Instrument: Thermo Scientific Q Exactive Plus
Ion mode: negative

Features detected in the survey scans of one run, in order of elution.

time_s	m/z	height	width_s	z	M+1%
11	88.9881	6.1e5	8	-	-
13	89.0245	1.0e6	3	-	-
17	131.0713	1.1e5	28	-	-
23	88.9880	6.5e5	2	-	-
25	88.9880	6.8e5	7	-	-
27	116.9285	4.8e5	15	-	-
30	91.0036	1.4e5	10	-	-
31	88.9880	5.7e5	3	-	-
32	88.9880	5.9e5	2	-	-
37	306.9391	3.9e5	2	-	-
37	209.9490	3.7e5	2	1	19
37	192.9588	3.2e5	2	-	-
38	275.9059	2.1e5	4	-	-
38	304.9087	1.8e5	4	-	-
38	312.9164	8.6e4	4	-	-
38	389.8864	1.1e5	4	-	-
38	148.9496	1.1e5	5	-	-
38	177.9661	1.0e5	5	-	-
39	587.9057	9.2e5	3	-	-
39	728.8797	8.7e5	3	-	-
39	131.9843	6.1e5	4	1	11
39	844.9085	5.5e5	3	1	85
39	843.9095	4.5e5	3	-	-
39	730.3795	4.0e5	3	-	-
39	788.8921	3.8e5	3	-	-
39	731.3790	3.3e5	3	-	-
39	958.8776	3.2e5	3	1	88
39	842.9089	2.6e5	3	-	-
39	786.8923	2.4e5	2	-	-
39	902.4025	2.4e5	3	-	-
39	559.9103	2.3e5	3	-	-
39	702.8837	2.2e5	3	1	64
39	700.8849	2.2e5	3	-	-
39	540.8982	2.2e5	3	1	49
39	701.8866	2.0e5	3	-	-
39	403.9292	1.6e5	4	1	42
39	426.9178	1.5e5	3	-	-
39	672.3906	1.4e5	3	-	-
39	162.9803	1.3e5	4	-	-
39	814.8883	1.0e5	3	-	-
39	311.9697	8.9e4	4	-	-
39	203.0047	8.8e4	5	-	-
39	418.8898	8.2e4	4	-	-
40	516.8967	1.0e6	2	-	-
40	312.9029	8.5e5	4	-	-
40	358.9442	6.1e5	3	1	39
40	115.9893	6.1e5	4	-	-
40	314.9000	5.5e5	4	-	-
40	518.8940	4.8e5	2	-	-
40	426.8830	4.5e5	3	1	35
40	672.8895	3.5e5	2	2	97
40	558.9096	3.4e5	3	-	-
40	284.9080	3.2e5	3	-	-
40	102.9886	3.2e5	4	-	-
40	316.8981	3.2e5	4	-	-
40	430.8783	3.0e5	3	1	29
40	630.8766	2.9e5	2	-	-
40	560.9083	2.8e5	3	1	40
40	86.9936	2.6e5	4	-	-
40	154.9328	2.4e5	4	-	-
40	729.3804	2.3e5	2	-	-
40	746.8562	2.1e5	5	-	-
40	632.8748	2.1e5	2	-	-
40	901.4018	1.8e5	2	-	-
40	514.8655	1.7e5	3	-	-
40	816.8886	1.7e5	2	-	-
40	542.8612	1.6e5	2	-	-
40	512.8689	1.6e5	3	-	-
40	540.8635	1.4e5	3	-	-
40	815.8898	1.3e5	2	-	-
40	156.9629	1.3e5	4	-	-
40	264.9273	1.3e5	4	-	-
40	428.9153	1.3e5	2	-	-
40	626.8484	1.2e5	2	-	-
40	488.9011	1.0e5	5	-	-
40	541.8645	1.0e5	2	-	-
40	544.8590	1.0e5	2	-	-
40	930.8981	9.8e4	3	-	-
40	427.9201	9.7e4	2	-	-
40	202.9183	8.2e4	4	-	-
40	628.8469	8.0e4	3	-	-
41	175.9686	8.5e5	6	1	14
41	198.9226	2.5e5	4	-	-
41	156.9295	2.0e5	3	-	-
41	200.9194	1.2e5	4	-	-
42	349.1614	9.9e5	2	-	-
42	387.1519	5.9e5	2	-	-
42	309.1665	5.1e5	3	-	-
42	260.1251	4.5e5	3	-	-
42	433.1948	2.6e5	2	-	-
42	246.1458	1.9e5	5	-	-
42	197.0931	4.7e5	2	-	-
42	335.1572	1.6e5	3	-	-
43	317.1465	9.1e5	5	1	12
43	98.9558	7.8e5	2	-	-
43	180.0878	6.3e5	2	-	-
43	260.9744	5.6e5	2	-	-
43	309.0276	5.4e5	2	-	-
43	226.9659	4.3e5	3	-	-
43	240.0214	3.1e5	3	-	-
43	174.1018	2.9e5	3	-	-
43	93.0457	2.8e5	4	-	-
43	155.0592	2.8e5	3	-	-
43	110.0722	1.7e5	4	-	-
43	137.0355	1.4e5	3	-	-
43	180.0778	1.3e5	3	-	-
44	325.0533	9.2e5	3	-	-
44	259.0639	5.7e5	3	-	-
44	489.9076	4.6e5	2	-	-
44	340.0901	2.1e5	5	-	-
44	355.1010	1.8e5	6	-	-
45	203.1038	8.3e5	9	-	-
45	260.0177	7.7e5	2	-	-
45	183.1251	4.5e5	2	-	-
45	302.1356	3.8e5	6	-	-
45	284.1252	3.3e5	5	-	-
45	224.0776	2.0e5	3	-	-
46	321.1303	5.6e5	4	-	-
46	178.0721	5.2e5	5	-	-
46	289.1153	4.6e5	2	-	-
46	217.1194	3.1e5	4	-	-
46	192.0515	2.1e5	5	-	-
46	171.0412	9.6e5	3	-	-
46	207.9599	8.5e5	2	-	-
46	181.0385	8.5e5	2	-	-
46	301.0652	7.3e5	3	-	-
46	133.0272	6.5e5	2	-	-
46	251.1150	6.5e5	3	-	-
46	96.9695	5.7e5	5	-	-
46	260.0887	5.6e5	6	-	-
46	189.9889	5.4e5	2	-	-
46	206.0669	4.7e5	3	-	-
46	191.9833	4.6e5	4	-	-
46	167.9972	3.5e5	4	-	-
46	330.0707	2.8e5	4	-	-
46	182.0127	1.4e5	4	-	-
47	147.0430	1.0e6	2	-	-
47	155.0019	9.9e5	2	-	-
47	466.1234	9.6e5	3	-	-
47	259.9309	9.3e5	4	-	-
47	204.0045	9.0e5	2	-	-
47	369.0107	8.9e5	2	-	-
47	248.0210	8.1e5	3	-	-
47	286.0810	7.6e5	2	-	-
47	356.0062	7.4e5	4	-	-
47	164.0387	7.3e5	3	-	-
47	474.1463	7.0e5	4	-	-
47	259.0128	6.7e5	5	-	-
47	196.0739	6.6e5	3	-	-
47	213.0074	6.4e5	3	-	-
47	281.9690	6.1e5	3	-	-
47	209.0810	5.9e5	4	-	-
47	344.1463	5.2e5	3	-	-
47	315.0809	5.0e5	2	-	-
47	250.0933	4.7e5	4	-	-
47	245.1253	4.5e5	3	-	-
47	282.0653	4.2e5	3	-	-
47	305.0639	3.9e5	5	-	-
47	189.0880	3.4e5	7	-	-
47	255.0727	3.4e5	5	-	-
47	136.8917	2.4e5	3	-	-
48	143.0349	8.8e5	6	-	-
48	266.9678	7.2e5	3	-	-
48	158.0458	6.2e5	3	-	-
48	378.0443	6.2e5	3	-	-
48	118.9306	5.6e5	3	-	-
48	357.1040	5.5e5	5	-	-
48	229.0119	4.9e5	3	-	-
48	354.1515	4.1e5	3	-	-
48	87.0084	4.1e5	2	-	-
48	230.0071	4.0e5	4	-	-
48	332.1468	3.8e5	7	-	-
48	539.1379	3.7e5	3	-	-
48	364.0288	3.6e5	3	-	-
48	257.0549	3.2e5	3	-	-
48	240.0280	3.0e5	6	-	-
48	371.0830	2.1e5	4	-	-
48	97.4393	1.9e5	5	-	-
49	318.0501	9.8e5	4	-	-
49	187.0193	9.0e5	4	-	-
49	387.1144	8.6e5	5	-	-
49	152.0022	7.7e5	4	-	-
49	341.1089	6.3e5	5	-	-
49	294.0653	6.1e5	5	-	-
49	318.1306	6.0e5	5	-	-
49	333.0507	4.5e5	3	-	-
49	311.1095	3.3e5	3	-	-
49	239.0767	3.0e5	7	-	-
49	206.1035	1.3e5	3	-	-
49	217.0830	1.0e6	3	-	-
49	285.1101	9.2e5	5	-	-
49	332.0750	9.0e5	5	-	-
49	100.0403	6.6e5	9	-	-
49	337.0784	4.5e5	4	-	-
49	285.0830	4.1e5	5	-	-
49	257.0340	3.3e5	5	-	-
49	317.0642	2.9e5	3	-	-
50	365.1198	9.5e5	2	-	-
50	242.0784	7.3e5	4	-	-
50	144.0666	7.3e5	4	-	-
50	339.0934	6.6e5	4	-	-
50	262.0568	6.4e5	4	-	-
50	210.0078	6.4e5	3	-	-
50	244.0939	6.1e5	4	-	-
50	328.0167	5.9e5	4	-	-
50	187.1088	4.9e5	4	-	-
50	185.0567	4.9e5	5	-	-
50	369.1041	4.6e5	4	-	-
50	398.1304	4.6e5	4	-	-
50	327.0938	4.2e5	4	-	-
50	217.0469	3.8e5	5	-	-
50	323.0986	3.1e5	3	-	-
50	299.0984	2.8e5	5	-	-
50	294.0831	2.6e5	8	-	-
51	187.0360	1.0e6	3	-	-
51	303.0834	1.0e6	2	-	-
51	155.0097	9.8e5	2	-	-
51	261.0074	9.6e5	2	-	-
51	221.0667	9.5e5	3	-	-
51	232.0825	9.5e5	2	-	-
51	217.1193	9.5e5	2	-	-
51	216.0513	9.3e5	2	-	-
51	405.1512	9.2e5	2	-	-
51	405.1149	9.2e5	2	-	-
51	254.9819	8.6e5	2	-	-
51	347.1096	8.6e5	2	-	-
51	497.1173	8.5e5	2	-	-
51	325.0702	8.5e5	3	-	-
51	544.1882	8.5e5	2	-	-
51	231.9413	8.3e5	2	-	-
51	280.1037	8.3e5	4	-	-
51	221.0303	8.3e5	4	-	-
51	146.0176	8.2e5	3	-	-
51	190.0358	7.9e5	3	-	-
51	200.0565	7.8e5	8	-	-
51	354.1050	7.8e5	5	-	-
51	171.0776	7.8e5	3	-	-
51	419.1306	7.8e5	2	-	-
51	250.0755	7.7e5	2	-	-
51	305.0990	7.3e5	3	-	-
51	382.1355	7.2e5	3	-	-
51	258.0623	7.2e5	4	-	-
51	264.0725	7.0e5	4	-	-
51	407.1308	6.8e5	2	-	-
51	295.0493	6.8e5	2	-	-
51	181.0176	6.5e5	4	-	-
51	295.0674	6.5e5	4	-	-
51	365.0730	6.5e5	2	-	-
51	194.9969	6.4e5	2	-	-
51	159.0299	6.4e5	7	-	-
51	511.1433	6.3e5	2	-	-
51	154.0146	6.3e5	2	-	-
51	185.0931	6.3e5	2	-	-
51	503.1980	6.1e5	3	-	-
51	407.1669	5.9e5	3	-	-
51	303.0500	5.9e5	5	-	-
51	230.0669	5.8e5	5	-	-
51	655.2220	5.6e5	3	-	-
51	110.0246	5.6e5	2	-	-
51	187.0724	5.6e5	2	-	-
51	99.0087	5.4e5	3	-	-
51	85.0294	5.4e5	10	-	-
51	347.0747	5.3e5	6	-	-
51	265.0409	5.3e5	2	-	-
51	301.1041	5.3e5	3	-	-
51	245.0779	5.2e5	2	-	-
51	328.1069	5.2e5	2	-	-
51	503.1614	5.1e5	2	-	-
51	203.0198	4.9e5	3	-	-
51	487.1237	4.9e5	3	-	-
51	318.0610	4.9e5	4	-	-
51	219.0510	4.7e5	6	-	-
51	215.0563	4.7e5	2	-	-
51	112.0403	4.6e5	3	-	-
51	276.0725	4.6e5	3	-	-
51	259.1297	4.5e5	2	-	-
51	224.0235	4.5e5	3	-	-
51	324.0935	4.4e5	4	-	-
51	343.1733	4.4e5	2	-	-
51	192.0336	4.4e5	3	-	-
51	231.0621	4.4e5	3	-	-
51	283.0686	4.4e5	2	-	-
51	438.1272	4.3e5	2	-	-
51	262.0932	4.3e5	5	-	-
51	189.0405	4.1e5	8	-	-
51	287.0551	4.1e5	2	-	-
51	252.0548	3.9e5	6	-	-
51	265.0564	3.8e5	5	-	-
51	248.0774	3.8e5	7	-	-
51	346.1254	3.7e5	2	-	-
51	249.0616	3.7e5	3	-	-
51	215.0675	3.7e5	8	-	-
51	280.0861	3.6e5	2	-	-
51	158.0822	3.5e5	5	-	-
51	349.0889	3.5e5	3	-	-
51	349.1251	3.5e5	7	-	-
51	300.1199	3.4e5	4	-	-
51	316.1149	3.4e5	2	-	-
51	363.1044	3.4e5	5	-	-
51	279.1078	3.2e5	2	-	-
51	278.0339	3.2e5	4	-	-
51	470.1520	3.1e5	4	-	-
51	396.1149	3.0e5	3	-	-
51	291.0834	3.0e5	3	-	-
51	233.0668	2.9e5	4	-	-
51	366.1043	2.9e5	4	-	-
51	201.1246	2.9e5	2	-	-
51	236.0601	2.8e5	5	-	-
51	370.0993	2.7e5	6	-	-
51	140.0829	2.6e5	5	-	-
51	281.0878	2.6e5	5	-	-
51	447.1730	2.5e5	5	-	-
51	297.0831	2.5e5	7	-	-
51	276.1086	2.2e5	4	-	-
51	288.1202	2.1e5	6	-	-
52	213.1245	6.0e5	6	-	-
52	827.3277	6.0e5	3	-	-
52	185.0455	4.5e5	5	-	-
53	269.0877	3.8e5	4	-	-
53	166.0144	1.5e5	4	-	-
54	377.1199	4.6e5	4	-	-
54	87.0450	4.4e5	5	-	-
54	264.0280	4.2e5	8	-	-
54	354.1406	3.9e5	4	-	-
54	313.1139	3.0e5	4	-	-
54	171.0300	2.7e5	5	-	-
54	310.1143	2.6e5	3	-	-
54	361.1249	2.1e5	5	-	-
54	489.1823	1.7e5	4	-	-
54	232.0048	1.7e5	6	-	-
54	317.0990	1.6e5	6	-	-
54	217.0120	1.5e5	4	-	-
54	533.2087	1.5e5	4	-	-
54	472.1581	1.3e5	9	-	-
54	329.0990	1.1e5	5	-	-
54	723.2918	1.1e5	7	-	-
54	146.0652	1.0e5	5	-	-
55	375.1407	6.4e5	5	-	-
55	130.0509	5.8e5	8	-	-
55	194.0492	5.6e5	7	-	-
55	186.0771	4.8e5	4	-	-
55	224.0563	4.4e5	4	-	-
55	187.0249	4.1e5	5	-	-
55	277.1192	4.0e5	8	1	25
55	331.1145	3.0e5	5	-	-
55	222.9649	2.6e5	2	-	-
55	234.0981	1.8e5	5	-	-
55	115.0400	1.8e5	10	-	-
55	253.1307	1.8e5	7	-	-
55	141.0193	1.7e5	3	-	-
55	245.0666	1.6e5	6	-	-
55	95.0138	1.2e5	5	-	-
55	109.0406	1.0e5	4	-	-
55	390.1341	1.0e5	4	-	-
55	246.0983	1.0e5	7	-	-
55	264.0547	9.9e4	5	-	-
55	239.0166	9.6e4	8	-	-
55	155.0462	7.8e4	5	-	-
55	230.0127	6.7e5	3	-	-
55	215.1400	6.3e5	5	-	-
55	145.0506	5.0e5	5	-	-
55	122.0247	4.3e5	9	-	-
55	188.0929	3.7e5	6	-	-
55	138.0197	3.4e5	9	-	-
55	517.1774	2.5e5	4	-	-
55	214.0488	2.4e5	4	-	-
55	299.1360	2.2e5	8	-	-
55	242.0672	1.6e5	8	-	-
55	310.1509	1.5e5	4	-	-
55	243.0511	1.4e5	6	-	-
55	302.0280	1.4e5	6	-	-
55	197.0456	9.7e4	6	-	-
55	257.0671	9.5e4	5	-	-
55	386.1203	9.4e4	6	-	-
55	387.1405	8.6e4	6	-	-
55	331.0074	8.4e4	3	-	-
56	338.1093	2.3e5	9	-	-
56	361.0890	2.0e5	5	-	-
56	357.0939	1.7e5	5	-	-
56	135.0122	1.1e5	5	-	-
57	218.0128	3.7e5	8	-	-
57	157.0505	3.1e5	8	-	-
57	359.1097	2.8e5	6	-	-
57	231.1351	2.3e5	7	-	-
57	204.0299	2.2e5	7	-	-
57	119.0235	1.3e5	5	-	-
57	117.0237	1.0e5	4	-	-
57	173.0819	1.0e5	8	-	-
57	117.0150	1.0e5	5	-	-
57	273.0020	9.7e4	5	-	-
57	258.1459	7.9e4	7	-	-
58	112.9856	9.8e5	9	-	-
58	187.1089	6.6e5	7	1	9
58	184.0615	3.2e5	7	-	-
58	179.0385	2.2e5	8	-	-
58	160.0074	9.3e4	7	-	-
58	277.0829	8.8e4	6	-	-
58	177.0229	8.1e4	7	-	-
59	304.0787	2.7e5	11	-	-
59	259.1300	2.7e5	8	1	9
